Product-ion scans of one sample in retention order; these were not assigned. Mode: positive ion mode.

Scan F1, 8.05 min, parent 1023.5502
BEGIN PEAKS
347.0949/9;
363.0908/8;
547.2338/6;
587.2312/9;
681.3461/15;
740.3572/7;
753.3697/7;
759.3337/5;
771.3416/100;
811.3753/10;
851.4048/10;
879.4318/15;
897.4450/56;
919.5005/35;
977.5096/14;
989.5452/19;
1005.5414/5;
1023.5403/40
END PEAKS

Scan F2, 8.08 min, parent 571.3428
BEGIN PEAKS
60.0452/10;
262.2527/3;
263.2569/3;
280.2634/5;
281.2670/6;
423.2335/20;
509.3061/100;
535.4933/4;
553.5026/17;
571.3403/3
END PEAKS

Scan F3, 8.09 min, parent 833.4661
BEGIN PEAKS
373.1109/23;
477.2108/29;
597.2838/34;
619.3168/26;
637.3211/81;
659.3442/25;
661.3184/35;
675.3694/22;
677.3501/58;
689.3572/33;
701.3534/51;
707.3594/32;
717.3796/27;
729.3932/25;
747.3920/72;
759.2836/40;
787.4263/100;
833.4716/29
END PEAKS

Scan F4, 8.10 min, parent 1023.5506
BEGIN PEAKS
347.0947/4;
363.0879/3;
547.2361/2;
587.2272/4;
681.3463/17;
703.4013/2;
740.3584/3;
753.3580/3;
795.4143/3;
853.4488/4;
863.4647/2;
865.4554/100;
919.5031/12;
959.4991/3;
977.5071/11;
989.5399/7;
1005.5399/2;
1023.5460/14
END PEAKS

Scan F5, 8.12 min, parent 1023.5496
BEGIN PEAKS
347.0944/7;
363.0909/5;
547.2338/5;
587.2300/6;
681.3462/24;
711.3187/4;
740.3564/5;
753.3666/5;
795.4097/3;
824.4517/5;
853.4602/8;
865.4556/100;
919.5002/21;
959.5005/9;
977.5078/23;
989.5456/26;
1005.5380/4;
1023.5453/19
END PEAKS

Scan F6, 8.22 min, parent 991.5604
BEGIN PEAKS
347.0952/9;
363.0898/7;
519.2935/5;
681.3461/49;
713.3339/6;
753.3664/13;
795.4146/7;
809.4299/7;
823.4454/11;
863.4753/19;
865.4558/100;
903.5084/12;
904.5141/6;
905.4871/40;
917.5217/5;
945.5179/98;
973.5487/30;
991.5581/76
END PEAKS

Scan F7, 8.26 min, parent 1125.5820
BEGIN PEAKS
363.0887/5;
509.1495/8;
525.1431/6;
567.1887/4;
815.3688/31;
887.3861/9;
929.4383/6;
943.4514/7;
957.4672/12;
997.5011/15;
998.5010/4;
999.4764/45;
1037.5276/7;
1038.5300/5;
1039.5082/78;
1079.5396/100;
1107.5704/29;
1125.5773/98
END PEAKS

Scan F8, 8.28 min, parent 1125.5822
BEGIN PEAKS
363.0899/3;
509.1465/4;
525.1399/4;
749.2806/4;
815.3687/24;
887.3872/5;
929.4347/3;
943.4457/3;
957.4698/6;
997.4991/9;
998.4996/3;
999.4780/100;
1037.5273/4;
1038.5339/3;
1039.5085/35;
1079.5394/72;
1107.5680/17;
1125.5780/82
END PEAKS

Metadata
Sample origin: Eryngium yuccifolium
Instrument: Orbitrap Fusion
Sample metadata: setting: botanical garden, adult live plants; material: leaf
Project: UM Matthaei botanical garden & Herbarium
